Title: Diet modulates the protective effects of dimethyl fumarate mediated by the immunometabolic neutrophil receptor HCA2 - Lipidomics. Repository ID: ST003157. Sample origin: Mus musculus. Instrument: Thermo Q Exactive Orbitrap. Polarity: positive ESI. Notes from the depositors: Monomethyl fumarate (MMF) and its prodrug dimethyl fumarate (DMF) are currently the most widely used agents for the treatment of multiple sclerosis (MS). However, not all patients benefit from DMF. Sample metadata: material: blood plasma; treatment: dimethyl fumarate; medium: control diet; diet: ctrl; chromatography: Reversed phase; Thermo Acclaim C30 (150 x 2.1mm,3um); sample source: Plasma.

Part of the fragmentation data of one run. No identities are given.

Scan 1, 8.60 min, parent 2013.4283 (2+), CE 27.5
"m/z","rel_int"
"577.5648","355"
"645.4911","1000"
"646.5016","523"
"666.4859","360"
"671.5038","905"
"672.5073","586"
"725.5625","538"
"760.6304","402"
"769.4816","801"
"770.4850","453"
"828.5585","969"
"829.5633","366"
"854.5636","557"
"855.5761","531"

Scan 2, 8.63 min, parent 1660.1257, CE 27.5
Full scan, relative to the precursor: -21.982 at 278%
"m/z","rel_int"
"146.9823","370"
"198.0892","95"
"577.5660","89"
"645.4872","903"
"646.4902","428"
"671.5038","1000"
"672.5066","505"
"769.4791","285"
"770.4837","164"
"795.4969","301"
"796.4982","197"
"828.5583","190"
"854.5671","168"
"855.5751","119"

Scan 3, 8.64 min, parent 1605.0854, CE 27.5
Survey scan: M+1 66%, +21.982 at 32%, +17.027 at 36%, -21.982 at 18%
"m/z","rel_int"
"124.9997","24"
"142.3741","23"
"146.9822","25"
"184.0738","1000"
"185.0773","65"
"215.1529","22"
"238.1045","22"
"400.0763","32"
"488.8826","34"
"543.4928","38"
"577.5671","65"
"645.4930","88"
"701.5680","53"
"1491.2515","42"

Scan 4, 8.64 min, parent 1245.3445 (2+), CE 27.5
"m/z","rel_int"
"577.5673","147"
"645.4871","1000"
"646.4896","555"
"671.5041","607"
"672.5104","402"
"701.5564","208"
"769.4799","498"
"770.4854","312"
"795.4968","208"
"796.5007","166"
"828.5552","418"
"829.5613","200"
"854.5646","241"
"855.5709","144"

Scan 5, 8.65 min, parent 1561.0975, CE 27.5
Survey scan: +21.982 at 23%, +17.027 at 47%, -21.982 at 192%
"m/z","rel_int"
"146.9823","424"
"184.0739","1000"
"507.6644","124"
"571.4691","194"
"577.5645","126"
"645.4857","412"
"646.4955","259"
"666.4905","100"
"695.4675","103"
"701.5613","160"
"754.5388","96"
"755.5450","117"
"769.4749","161"
"1105.9716","96"

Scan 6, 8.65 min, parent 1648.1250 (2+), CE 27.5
"m/z","rel_int"
"577.5660","283"
"645.4874","1000"
"646.4930","276"
"671.5031","396"
"672.5089","245"
"701.5587","193"
"760.6341","152"
"769.4785","427"
"770.4862","175"
"795.5002","196"
"796.5001","115"
"828.5544","543"
"829.5606","210"
"854.5714","165"

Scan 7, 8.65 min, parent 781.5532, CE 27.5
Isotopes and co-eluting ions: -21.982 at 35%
"m/z","rel_int"
"86.0967","39"
"91.9495","44"
"184.0740","1000"
"185.0779","104"
"212.1050","28"

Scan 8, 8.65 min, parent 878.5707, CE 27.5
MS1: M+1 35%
"m/z","rel_int"
"77.8706","124"
"91.9493","1000"
"91.9557","289"
"184.0742","147"
"713.3442","187"

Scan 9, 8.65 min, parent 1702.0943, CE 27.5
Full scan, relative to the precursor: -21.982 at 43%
"m/z","rel_int"
"321.9201","115"
"437.3004","118"
"485.7676","115"
"528.1861","127"
"596.1470","125"
"645.4847","1000"
"671.5073","186"
"672.5045","168"
"769.4901","238"
"828.5521","236"
"854.5823","129"
"993.5904","134"
"1364.9226","149"
"1546.3419","149"

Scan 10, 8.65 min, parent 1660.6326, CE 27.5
"m/z","rel_int"
"146.9822","320"
"198.0899","69"
"577.5649","69"
"623.5083","85"
"645.4874","1000"
"646.4916","74"
"649.5222","79"
"671.5026","867"
"672.5080","110"
"701.5596","69"
"769.4778","273"
"795.4955","308"
"828.5532","195"
"854.5627","157"

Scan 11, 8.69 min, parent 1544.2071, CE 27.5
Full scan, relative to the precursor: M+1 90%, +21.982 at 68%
"m/z","rel_int"
"124.9997","31"
"184.0740","1000"
"185.0775","55"
"806.5710","22"

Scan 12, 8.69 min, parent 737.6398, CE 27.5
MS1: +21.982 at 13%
"m/z","rel_int"
"86.0967","33"
"184.0741","1000"

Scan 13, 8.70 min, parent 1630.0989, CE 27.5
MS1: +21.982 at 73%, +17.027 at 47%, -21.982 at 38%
"m/z","rel_int"
"125.0002","45"
"146.9820","104"
"184.0738","1000"
"299.1879","46"
"300.6756","53"
"486.2361","66"
"507.7969","53"
"571.4728","64"
"645.4894","104"
"646.4901","82"
"671.5044","85"
"790.8770","58"
"1245.1943","70"
"1370.1703","86"

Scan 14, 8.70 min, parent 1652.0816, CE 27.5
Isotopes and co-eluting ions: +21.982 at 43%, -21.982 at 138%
"m/z","rel_int"
"146.9815","539"
"162.2549","185"
"184.0733","442"
"206.2665","161"
"269.4196","230"
"396.0868","238"
"408.3784","228"
"617.9137","233"
"645.4890","1000"
"646.4927","450"
"671.5059","504"
"672.5076","409"
"701.5531","343"
"795.4907","338"

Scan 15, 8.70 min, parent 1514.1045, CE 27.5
"m/z","rel_int"
"125.0002","31"
"184.0739","1000"
"782.5718","23"

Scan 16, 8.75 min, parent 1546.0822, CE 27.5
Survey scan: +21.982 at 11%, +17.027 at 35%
"m/z","rel_int"
"125.0003","35"
"184.0740","1000"
"185.0777","56"
"782.5789","21"

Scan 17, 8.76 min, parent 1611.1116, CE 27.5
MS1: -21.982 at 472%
"m/z","rel_int"
"146.9819","337"
"184.0737","261"
"198.0900","138"
"513.2477","137"
"599.5061","159"
"621.4874","1000"
"622.4921","476"
"645.4841","789"
"646.4957","481"
"745.4861","297"
"766.4836","166"
"769.4891","290"
"770.4908","264"
"804.5519","245"

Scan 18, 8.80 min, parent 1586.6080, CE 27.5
"m/z","rel_int"
"146.9822","199"
"198.0896","39"
"313.2744","56"
"489.2399","36"
"599.5059","74"
"621.4871","1000"
"622.4897","94"
"745.4801","326"
"746.4815","44"
"804.5536","248"
"805.5579","27"

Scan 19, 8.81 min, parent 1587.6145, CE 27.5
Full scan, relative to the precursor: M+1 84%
"m/z","rel_int"
"146.9822","311"
"184.0738","364"
"198.0893","62"
"313.2740","82"
"489.2390","51"
"599.5051","94"
"600.5078","69"
"621.4869","1000"
"622.4906","776"
"623.4960","68"
"745.4806","354"
"746.4835","257"
"804.5541","236"
"805.5565","197"

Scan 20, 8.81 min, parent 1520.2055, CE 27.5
"m/z","rel_int"
"125.0010","27"
"184.0738","1000"
"185.0778","57"
"1342.0582","23"

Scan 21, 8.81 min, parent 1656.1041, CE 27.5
"m/z","rel_int"
"124.9999","44"
"161.6669","32"
"184.0739","1000"
"185.0773","48"
"388.8792","42"
"422.5470","52"
"705.4828","55"
"1583.9368","61"

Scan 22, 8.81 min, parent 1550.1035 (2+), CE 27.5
"m/z","rel_int"
"240.4044","271"
"341.8300","316"
"611.9906","368"
"621.4898","793"
"782.5688","503"
"783.5776","1000"
"784.5767","760"
"804.5555","831"
"938.6451","422"

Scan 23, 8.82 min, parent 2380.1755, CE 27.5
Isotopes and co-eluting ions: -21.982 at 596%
"m/z","rel_int"
"184.0738","1000"
"198.0889","206"
"230.3300","104"
"238.4164","102"
"373.6718","96"
"484.7029","108"
"529.4113","131"
"621.4852","785"
"622.4938","212"
"645.4827","121"
"716.5881","125"
"745.4811","236"
"804.5553","289"
"805.5587","214"

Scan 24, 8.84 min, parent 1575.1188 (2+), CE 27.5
"m/z","rel_int"
"313.2747","50"
"478.3331","78"
"526.3311","195"
"599.5020","83"
"621.4870","1000"
"622.4918","371"
"623.4952","64"
"745.4802","609"
"746.4831","245"
"782.5706","256"
"783.5740","162"
"804.5522","715"
"805.5571","326"
"1185.3303","48"

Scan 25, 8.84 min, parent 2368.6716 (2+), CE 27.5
"m/z","rel_int"
"489.2393","22"
"599.5069","70"
"621.4871","928"
"622.4909","183"
"623.4952","21"
"745.4801","646"
"746.4821","139"
"782.5768","37"
"796.5928","41"
"804.5537","1000"
"805.5567","242"
"806.5564","21"
"1586.1182","80"
"1587.1232","48"

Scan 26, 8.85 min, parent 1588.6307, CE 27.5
"m/z","rel_int"
"125.0002","36"
"146.9822","73"
"184.0739","1000"
"198.0896","30"
"621.4871","157"
"622.4902","152"
"623.4942","57"
"745.4789","53"
"746.4847","52"
"747.4854","27"
"782.5699","20"
"804.5511","37"
"805.5587","37"
"806.5652","37"

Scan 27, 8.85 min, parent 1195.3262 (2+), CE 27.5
"m/z","rel_int"
"184.0733","33"
"313.2766","39"
"465.1588","32"
"599.5100","93"
"621.4868","1000"
"622.4889","56"
"690.9539","33"
"745.4803","463"
"746.4805","51"
"772.2832","35"
"804.5532","473"
"805.5613","47"
"1694.0054","41"
"1763.1816","39"

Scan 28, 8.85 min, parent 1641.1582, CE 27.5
"m/z","rel_int"
"121.3078","20"
"125.0002","33"
"184.0738","1000"
"185.0767","38"
"224.5968","25"
"274.3440","27"
"293.2417","28"
"327.7598","30"
"373.1009","34"
"446.3544","32"
"977.7278","44"
"1324.8014","41"

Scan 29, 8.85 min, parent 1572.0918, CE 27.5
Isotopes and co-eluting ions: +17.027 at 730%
"m/z","rel_int"
"124.9998","34"
"184.0738","1000"
"808.5859","25"

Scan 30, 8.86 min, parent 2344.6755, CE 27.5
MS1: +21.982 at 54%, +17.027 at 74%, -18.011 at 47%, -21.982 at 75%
"m/z","rel_int"
"184.0738","1000"
"185.0770","79"
"198.0896","96"
"475.7747","55"
"621.4884","575"
"622.4905","211"
"745.4766","266"
"746.4885","119"
"804.5539","312"
"805.5619","166"
"1028.9452","60"
"1392.7588","62"
"1396.9563","54"
"1737.2557","72"

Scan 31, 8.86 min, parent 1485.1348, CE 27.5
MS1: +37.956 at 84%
"m/z","rel_int"
"135.8815","49"
"184.0739","1000"
"197.9488","51"
"332.0167","52"
"394.7061","52"
"570.5447","74"

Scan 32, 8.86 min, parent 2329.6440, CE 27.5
"m/z","rel_int"
"177.6283","21"
"184.0739","1000"
"185.0770","68"
"198.0897","34"
"200.8746","27"
"621.4875","150"
"622.4952","73"
"720.8954","34"
"745.4853","76"
"782.5742","71"
"804.5458","72"
"805.5605","45"
"1693.2461","40"

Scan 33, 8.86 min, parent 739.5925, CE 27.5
"m/z","rel_int"
"86.0966","35"
"91.9483","23"
"184.0739","1000"
"185.0774","115"

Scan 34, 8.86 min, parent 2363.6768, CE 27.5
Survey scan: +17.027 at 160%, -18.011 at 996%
"m/z","rel_int"
"184.0739","1000"
"185.0766","61"
"198.0892","45"
"621.4897","289"
"622.4852","143"
"745.4819","84"
"746.4891","51"
"782.5774","39"
"783.5673","47"
"804.5562","135"
"805.5568","80"
"806.5585","39"
"1197.7778","48"
"1616.0642","41"

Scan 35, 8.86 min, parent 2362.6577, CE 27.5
"m/z","rel_int"
"184.0739","1000"
"185.0775","72"
"198.0892","44"
"621.4828","182"
"622.4887","113"
"745.4809","80"
"746.4860","36"
"782.5777","43"
"783.5731","35"
"804.5543","93"
"805.5602","47"
"1701.9170","21"

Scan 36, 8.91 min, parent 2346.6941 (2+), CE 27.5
"m/z","rel_int"
"508.1308","73"
"621.4918","160"
"622.4920","80"
"745.4817","151"
"782.5719","1000"
"783.5741","294"
"796.6004","89"
"804.5466","175"
"805.5609","110"
"806.5588","71"
"1084.1808","51"
"1416.7030","49"
"1564.1282","221"
"1565.1385","145"

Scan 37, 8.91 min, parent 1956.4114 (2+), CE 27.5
"m/z","rel_int"
"496.3417","59"
"621.4915","161"
"745.4840","115"
"746.4780","48"
"782.5715","1000"
"783.5732","417"
"784.5817","80"
"804.5619","128"
"805.5661","77"
"1510.8132","56"
"1564.1300","99"
"1565.1584","154"
"1566.1732","70"
"2877.5039","50"

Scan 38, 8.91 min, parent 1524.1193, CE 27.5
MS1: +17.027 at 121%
"m/z","rel_int"
"125.0002","32"
"184.0739","1000"
"782.5764","24"

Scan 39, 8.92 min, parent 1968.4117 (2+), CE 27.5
"m/z","rel_int"
"621.4866","792"
"622.4913","396"
"745.4803","560"
"746.4822","330"
"747.4928","89"
"782.5737","1000"
"783.5694","316"
"804.5527","799"
"805.5568","477"
"806.5642","177"
"808.5887","194"
"830.5773","93"
"1564.1353","95"
"1590.1541","88"

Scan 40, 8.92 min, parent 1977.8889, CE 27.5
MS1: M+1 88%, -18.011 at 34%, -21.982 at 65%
"m/z","rel_int"
"146.9821","191"
"184.0741","257"
"198.0889","78"
"313.2755","37"
"488.4785","24"
"489.2410","35"
"599.5089","64"
"621.4872","1000"
"622.4913","258"
"647.5021","40"
"745.4788","364"
"746.4867","123"
"804.5555","356"
"805.5597","102"

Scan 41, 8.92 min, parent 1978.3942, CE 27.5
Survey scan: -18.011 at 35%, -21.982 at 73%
"m/z","rel_int"
"146.9822","211"
"184.0737","260"
"198.0895","77"
"313.2745","59"
"489.2395","33"
"599.5069","64"
"600.5084","36"
"621.4870","1000"
"622.4898","380"
"623.4946","53"
"745.4807","404"
"746.4847","128"
"804.5533","365"
"805.5549","149"

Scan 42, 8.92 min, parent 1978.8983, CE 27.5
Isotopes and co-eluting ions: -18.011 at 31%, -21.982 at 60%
"m/z","rel_int"
"146.9821","232"
"184.0739","438"
"198.0895","97"
"313.2737","51"
"599.5085","54"
"621.4874","1000"
"622.4914","453"
"623.4935","82"
"647.5063","93"
"745.4787","349"
"746.4818","181"
"747.4899","55"
"804.5530","399"
"805.5588","169"

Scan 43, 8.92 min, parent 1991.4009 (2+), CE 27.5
"m/z","rel_int"
"599.5032","74"
"621.4871","1000"
"622.4899","345"
"623.4980","59"
"647.5024","270"
"648.5060","84"
"745.4810","623"
"746.4840","255"
"771.4959","155"
"804.5536","837"
"805.5570","349"
"806.5645","64"
"830.5707","207"
"831.5710","106"

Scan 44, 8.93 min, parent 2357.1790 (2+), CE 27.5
"m/z","rel_int"
"621.4847","757"
"622.4942","205"
"647.5059","179"
"695.4711","95"
"745.4800","591"
"746.4854","254"
"782.5723","243"
"783.5768","104"
"804.5541","1000"
"805.5589","313"
"831.5627","97"
"2549.9387","100"
"2941.1523","106"
"3000.6760","98"

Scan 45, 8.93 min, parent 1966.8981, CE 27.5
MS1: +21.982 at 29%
"m/z","rel_int"
"146.9823","115"
"184.0739","1000"
"198.0892","73"
"313.2747","31"
"597.4861","32"
"599.5043","45"
"621.4876","547"
"622.4905","153"
"647.5040","38"
"745.4795","246"
"746.4854","74"
"782.5746","58"
"804.5497","186"
"805.5587","97"

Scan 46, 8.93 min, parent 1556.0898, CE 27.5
"m/z","rel_int"
"124.9997","39"
"184.0739","1000"
"377.2354","21"
"681.6143","25"
"751.9865","20"
"1309.8052","24"

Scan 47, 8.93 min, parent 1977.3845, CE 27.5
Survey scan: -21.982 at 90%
"m/z","rel_int"
"146.9822","189"
"184.0739","439"
"198.0899","80"
"313.2748","45"
"599.5084","114"
"621.4873","1000"
"621.5870","54"
"622.4928","134"
"745.4807","395"
"746.4867","85"
"804.5543","364"
"805.5585","88"
"1231.5487","47"
"1808.9176","54"

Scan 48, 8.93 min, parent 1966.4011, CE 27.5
"m/z","rel_int"
"146.9822","194"
"184.0739","1000"
"198.0891","98"
"571.4664","55"
"599.5057","77"
"621.4879","774"
"622.4887","200"
"647.4976","55"
"721.4784","52"
"745.4818","267"
"746.4891","107"
"782.5746","62"
"804.5515","361"
"805.5577","82"

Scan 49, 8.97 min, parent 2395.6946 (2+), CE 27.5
"m/z","rel_int"
"597.4890","135"
"621.4867","903"
"622.4918","429"
"647.5029","686"
"648.5032","241"
"745.4810","685"
"746.4856","259"
"771.5005","443"
"772.5012","174"
"780.5580","160"
"804.5526","1000"
"805.5555","514"
"830.5696","860"
"831.5698","248"

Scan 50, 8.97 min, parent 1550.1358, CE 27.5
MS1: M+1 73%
"m/z","rel_int"
"124.9995","34"
"184.0739","1000"
"185.0774","20"
"508.0294","22"
"808.5859","31"

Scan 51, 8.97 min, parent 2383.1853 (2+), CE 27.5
"m/z","rel_int"
"597.4897","312"
"621.4883","1000"
"622.4926","384"
"647.5023","631"
"648.5096","187"
"721.4811","259"
"745.4826","792"
"746.4868","384"
"771.4998","463"
"780.5535","507"
"804.5532","921"
"805.5542","462"
"830.5682","760"
"831.5743","349"

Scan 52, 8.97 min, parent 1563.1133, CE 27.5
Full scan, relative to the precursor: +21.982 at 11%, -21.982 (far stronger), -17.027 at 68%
"m/z","rel_int"
"146.9822","520"
"184.0739","1000"
"597.4869","482"
"598.4899","257"
"621.4871","741"
"622.4903","357"
"721.4783","221"
"722.4823","156"
"745.4821","293"
"746.4825","169"
"780.5549","222"
"781.5548","134"
"804.5570","218"
"805.5584","138"

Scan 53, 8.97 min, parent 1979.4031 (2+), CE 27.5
"m/z","rel_int"
"597.4843","379"
"621.4877","1000"
"622.4892","344"
"647.5032","587"
"648.5042","181"
"721.4814","304"
"745.4832","575"
"746.4759","257"
"771.4965","355"
"780.5532","519"
"804.5530","805"
"805.5588","410"
"830.5680","499"
"831.5759","164"

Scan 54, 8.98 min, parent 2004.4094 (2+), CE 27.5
"m/z","rel_int"
"621.4879","781"
"622.4956","367"
"647.5055","1000"
"648.5084","373"
"721.4808","387"
"745.4832","459"
"746.4838","221"
"771.4954","469"
"804.5569","625"
"805.5593","252"
"830.5714","894"
"831.5737","411"
"2179.5544","184"
"2993.3545","201"

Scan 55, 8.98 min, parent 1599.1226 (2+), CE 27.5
"m/z","rel_int"
"282.0514","519"
"324.9822","553"
"409.9826","685"
"621.4904","1000"
"647.5076","733"
"809.5869","899"
"935.9213","756"
"1890.0898","781"

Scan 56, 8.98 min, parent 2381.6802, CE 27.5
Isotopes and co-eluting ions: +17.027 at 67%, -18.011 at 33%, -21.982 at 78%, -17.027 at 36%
"m/z","rel_int"
"180.4201","126"
"183.5168","122"
"184.0740","1000"
"198.0877","156"
"199.4368","147"
"242.2130","143"
"592.4077","165"
"597.4887","414"
"621.4879","427"
"756.3882","176"
"826.2748","216"
"1209.5659","247"

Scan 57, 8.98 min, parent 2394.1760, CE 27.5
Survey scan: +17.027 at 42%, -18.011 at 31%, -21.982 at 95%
"m/z","rel_int"
"168.0062","241"
"184.0740","1000"
"184.3249","269"
"198.0900","290"
"421.3388","298"
"481.6436","304"
"621.4910","724"
"630.0228","371"
"647.5062","741"
"721.4789","351"
"781.5715","402"
"898.4333","338"
"1297.4729","380"
"2359.3628","357"

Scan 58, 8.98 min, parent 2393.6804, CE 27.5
"m/z","rel_int"
"184.0732","1000"
"205.6943","230"
"207.7422","208"
"320.8295","268"
"322.1949","310"
"359.2046","280"
"621.4850","464"
"647.5228","342"
"1208.3716","446"

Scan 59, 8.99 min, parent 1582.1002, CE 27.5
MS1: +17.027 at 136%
"m/z","rel_int"
"184.0740","1000"
"198.0891","148"
"478.3291","158"
"479.3347","60"
"502.3320","141"
"503.3378","75"
"504.3426","43"
"526.3320","118"
"527.3352","86"
"533.6586","39"
"575.5077","44"
"759.7897","45"
"1104.2062","48"
"1263.7557","44"

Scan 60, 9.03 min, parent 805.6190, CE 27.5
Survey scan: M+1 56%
"m/z","rel_int"
"86.0967","62"
"91.9533","65"
"146.9822","56"
"184.0739","1000"
"622.4910","72"
